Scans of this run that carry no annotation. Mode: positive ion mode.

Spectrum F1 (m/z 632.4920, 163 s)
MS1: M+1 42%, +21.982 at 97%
104.112|327
136.062|164
153.139|82
184.079|1000
232.958|82
280.863|82
297.054|82
392.290|82
421.410|82
453.862|70
454.251|70
457.747|70
460.364|70
461.290|70
462.435|70
463.133|70
465.295|70
465.419|70
466.129|70
466.691|70
467.189|70
479.187|82
486.655|82
490.909|82
552.352|82
553.595|82
570.376|327
614.498|82

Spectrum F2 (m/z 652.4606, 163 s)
57.972|75
63.889|75
92.981|75
104.109|298
124.881|75
135.918|75
181.111|149
184.079|629
213.112|75
289.923|75
311.281|75
411.367|75
456.308|64
457.834|64
458.746|64
461.097|64
461.842|64
462.024|64
463.378|64
464.089|64
466.936|64
478.575|75
614.481|149
618.249|75
632.493|373
634.438|224
635.398|75
652.466|1000

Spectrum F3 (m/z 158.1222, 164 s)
40.918|106
41.997|106
42.974|106
43.922|106
44.051|106
45.035|106
46.029|124
70.068|124
74.931|124
77.038|124
81.048|124
84.088|124
86.079|124
87.056|247
95.108|124
102.055|124
103.055|247
110.939|106
111.924|106
112.885|106
113.061|106
113.840|106
116.998|106
118.904|106
122.014|106
130.069|1000
139.099|124
149.821|124

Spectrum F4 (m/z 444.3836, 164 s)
49.001|155
60.082|155
85.030|465
97.088|155
114.937|155
130.063|155
235.024|155
251.284|155
281.794|133
282.269|133
282.859|133
283.205|133
305.062|133
306.032|133
308.232|133
311.227|133
312.093|133
313.131|155
314.845|133
315.219|133
319.829|133
341.022|155
358.654|155
367.296|155
394.735|155
425.174|155
438.394|155
444.382|1000

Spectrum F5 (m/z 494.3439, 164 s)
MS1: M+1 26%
184.081|1000

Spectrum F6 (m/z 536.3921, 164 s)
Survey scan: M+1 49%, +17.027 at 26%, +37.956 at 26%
104.107|75
184.081|1000
281.059|60

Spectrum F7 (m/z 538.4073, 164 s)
86.100|67
104.111|862
184.081|1000
281.061|83
283.053|50
417.047|67
520.390|111
536.384|67
538.410|687

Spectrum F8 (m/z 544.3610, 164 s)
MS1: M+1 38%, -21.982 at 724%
104.111|133
184.079|1000
526.358|41
538.414|56
544.365|169

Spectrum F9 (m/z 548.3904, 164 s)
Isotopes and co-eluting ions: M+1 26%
60.082|43
86.096|65
104.108|306
141.862|43
184.079|1000
186.085|43
505.273|43
530.396|65
544.358|86
548.383|324

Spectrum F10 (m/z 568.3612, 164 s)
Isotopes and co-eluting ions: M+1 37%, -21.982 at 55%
104.108|324
184.077|1000
548.383|62
550.352|62
568.364|457

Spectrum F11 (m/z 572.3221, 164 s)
104.109|176
136.064|561
184.081|241
262.060|1000
483.504|70
550.352|70
568.357|261

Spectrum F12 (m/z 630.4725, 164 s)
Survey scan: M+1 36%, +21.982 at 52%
60.083|69
86.949|69
104.109|208
136.067|69
184.083|346
262.055|69
339.180|69
340.708|69
422.226|69
459.900|59
460.460|59
461.468|59
462.803|59
466.496|59
467.249|59
467.827|69
479.237|69
511.252|69
527.525|69
534.417|69
555.008|69
572.263|69
572.374|139
594.181|69
596.949|69
612.476|139
628.558|69
630.476|1000

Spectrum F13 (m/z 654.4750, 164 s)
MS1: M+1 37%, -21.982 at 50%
104.109|172
184.077|399
225.087|43
323.792|43
346.722|43
362.100|86
402.911|43
407.971|43
461.984|43
464.444|43
466.678|37
468.657|37
469.936|43
471.042|37
471.256|37
472.058|37
473.718|37
474.021|37
476.162|37
495.281|43
538.583|43
552.227|43
588.467|43
630.480|86
636.451|129
640.445|43
652.455|43
654.481|1000

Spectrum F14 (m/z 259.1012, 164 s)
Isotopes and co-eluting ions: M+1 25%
57.073|200
58.041|200
65.043|200
94.048|200
96.051|600
98.061|600
110.064|400
112.053|1000
113.043|200
121.037|200
134.070|200
139.054|1000
151.014|200
153.067|400
153.950|200
162.067|400
165.069|400
169.068|1000
169.822|171
170.802|171
171.828|171
173.055|171
175.121|171
177.074|600
181.068|400
205.067|400
244.127|200
255.158|200

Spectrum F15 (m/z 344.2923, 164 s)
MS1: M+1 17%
85.030|1000
344.290|80

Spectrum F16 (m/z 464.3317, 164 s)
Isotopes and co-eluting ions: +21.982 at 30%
43.054|400
44.051|600
71.086|200
85.032|400
95.092|200
112.888|200
151.036|200
164.977|200
173.949|200
183.183|200
185.130|200
198.128|200
210.007|200
274.038|200
285.221|171
286.083|171
286.892|171
289.768|171
291.087|171
292.314|1000
292.711|171
310.318|600
343.034|400
344.293|400
390.306|200
391.456|200
402.243|200
446.316|400

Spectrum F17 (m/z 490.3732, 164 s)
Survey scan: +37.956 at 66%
60.082|201
63.078|201
85.033|804
88.008|201
95.086|201
104.124|201
107.896|201
190.989|201
199.257|201
200.831|201
215.183|201
227.981|201
229.130|201
249.941|201
278.185|402
292.312|402
307.921|172
310.076|201
310.321|172
310.709|172
330.097|201
341.285|201
343.037|201
413.145|201
445.708|201
464.344|201
481.224|201
490.374|1000

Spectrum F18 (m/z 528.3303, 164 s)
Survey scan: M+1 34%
55.028|120
95.091|120
104.110|241
107.087|120
136.066|120
149.136|120
165.850|120
184.082|241
185.076|120
186.079|120
243.219|241
269.245|120
311.071|103
311.265|103
313.274|103
315.991|103
316.261|103
316.723|103
339.281|120
351.812|103
356.295|241
361.291|602
361.914|120
386.089|120
387.308|1000
406.196|120
459.286|120
502.363|120

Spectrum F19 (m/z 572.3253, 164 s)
85.050|53
104.107|106
117.976|53
136.069|627
146.020|53
164.971|53
184.076|212
184.969|53
187.085|53
200.168|53
214.924|53
229.147|53
231.027|53
260.937|53
262.060|1000
275.804|53
285.105|53
287.180|53
294.124|53
336.030|53
344.069|53
353.274|53
356.273|53
387.316|159
395.063|53
400.959|53
455.172|53
500.125|53

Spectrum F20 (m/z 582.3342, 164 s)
42.945|151
44.048|151
62.920|151
104.110|1000
125.124|151
136.878|151
184.087|302
206.020|151
242.033|151
242.306|151
250.036|151
262.067|151
277.749|151
290.963|151
316.361|151
322.194|151
412.212|151
442.533|151
488.319|151
490.349|302
515.865|151
524.287|302
539.142|151
539.716|151
562.690|151
564.341|151
569.642|151
582.337|755

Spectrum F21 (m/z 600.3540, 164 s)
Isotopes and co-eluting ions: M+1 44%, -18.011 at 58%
60.085|52
104.111|321
173.188|52
174.796|52
182.096|52
184.074|207
226.946|52
244.121|52
247.963|52
262.055|1000
263.924|52
288.055|52
294.179|52
344.082|52
362.098|156
369.771|52
400.708|52
411.382|52
427.868|52
439.239|44
455.498|52
504.368|52
527.968|52
539.158|52
557.269|52
582.411|104
598.540|52
600.360|594

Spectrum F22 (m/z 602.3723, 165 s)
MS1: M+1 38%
43.050|44
104.112|221
182.091|89
184.080|292
192.163|44
244.044|44
262.058|688
263.219|44
264.054|44
310.779|44
311.691|44
318.206|89
337.990|44
339.307|44
341.316|133
350.680|44
362.093|44
366.737|44
368.712|44
374.760|44
419.995|44
465.390|44
506.336|44
544.369|133
559.321|44
584.428|89
600.360|177
602.377|1000

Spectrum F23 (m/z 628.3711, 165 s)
42.976|42
52.953|42
86.102|42
104.111|1000
105.113|83
184.082|777
185.086|83
258.114|42
262.060|125
263.051|42
266.116|42
281.179|42
303.019|42
331.785|42
341.303|42
344.084|125
345.089|42
362.101|260
363.097|42
364.107|42
390.245|42
445.399|42
464.505|42
474.349|42
481.310|42
490.063|42
602.366|208
610.444|305

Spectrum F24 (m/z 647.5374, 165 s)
63.068|50
104.111|50
116.067|50
125.036|50
136.074|50
148.837|50
184.082|1000
266.098|50
309.198|50
332.925|50
362.109|50
394.811|50
418.475|50
448.397|42
449.198|42
451.037|42
494.116|50
512.127|99
547.364|50
584.346|50
598.014|50
608.910|50
610.465|50
628.460|385
628.566|50
629.500|50
644.379|50
647.533|198

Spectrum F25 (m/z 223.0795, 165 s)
65.044|333
95.028|333
103.962|333
110.054|333
121.035|667
124.053|333
126.040|333
149.031|1000
154.974|286
155.128|286
156.950|286
159.931|333
161.001|286
161.865|286
163.052|286
166.076|286
168.933|286
169.178|286
169.881|286
171.210|286
172.907|286
175.102|333
175.925|286
176.956|286
177.077|333
179.108|333
207.034|333
210.250|333

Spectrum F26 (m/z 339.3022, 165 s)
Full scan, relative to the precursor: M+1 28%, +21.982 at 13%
55.055|500
57.071|1000
67.054|500
69.070|1000
81.073|500
83.091|500
84.051|500
95.091|500
97.069|500
107.090|500
119.055|500
121.101|500
136.066|500
139.107|500
169.994|500
188.115|500
195.044|500
197.061|500
206.234|428
207.038|428
207.888|428
215.763|428
216.044|428
216.761|428
260.282|1000
266.102|500
284.880|500
293.122|500

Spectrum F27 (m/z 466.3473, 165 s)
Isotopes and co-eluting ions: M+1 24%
60.083|30
71.074|23
83.090|15
86.098|103
104.110|346
125.003|30
166.069|23
181.030|86
184.080|128
240.108|96
283.276|15
294.329|45
312.339|23
448.340|15
466.348|1000

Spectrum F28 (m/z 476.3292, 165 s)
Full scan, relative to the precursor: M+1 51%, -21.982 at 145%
59.048|48
69.927|48
80.953|48
86.107|48
96.925|48
104.107|96
105.975|48
125.005|48
131.972|48
136.071|96
149.893|48
181.036|48
184.076|48
218.864|48
220.239|48
221.090|48
240.115|144
243.226|48
312.344|48
315.988|41
346.678|41
355.269|48
357.271|41
370.880|48
386.128|48
459.659|48
466.351|1000
476.325|144

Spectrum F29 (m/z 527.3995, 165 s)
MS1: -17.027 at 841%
86.092|75
93.074|150
104.112|466
105.114|300
106.117|225
127.091|75
167.987|75
168.911|75
184.080|1000
185.082|300
186.085|225
187.089|150
188.002|75
288.284|75
320.370|75
324.805|75
327.292|75
336.968|75
346.317|75
359.965|75
378.119|75
386.293|225
430.197|75
459.843|75
492.374|300
509.392|150
510.379|559
527.403|957

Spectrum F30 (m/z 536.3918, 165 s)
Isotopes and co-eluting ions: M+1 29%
86.099|42
104.108|720
125.003|42
147.070|147
184.078|1000
221.097|42
223.076|63
281.059|370
299.073|42
341.033|105
353.314|42
395.364|63
415.050|117
503.135|63
518.386|139
527.397|63
534.739|42
536.391|491

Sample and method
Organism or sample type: Homo sapiens
Instrument: ABI Sciex 6600 TripleTOF
Material: breast cancer cells
Strain: MCF-7
Genotype: wild type
Run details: treatment: Wild-type; sample source: MCF-7 cell; chromatography: Reversed phase; ACQUITY UPLC BEH Amide (100 x 2.1mm,1.7um)
Title: Untargeted metabolomic profile in control and YEATS4 knockdown MCF-7 cells
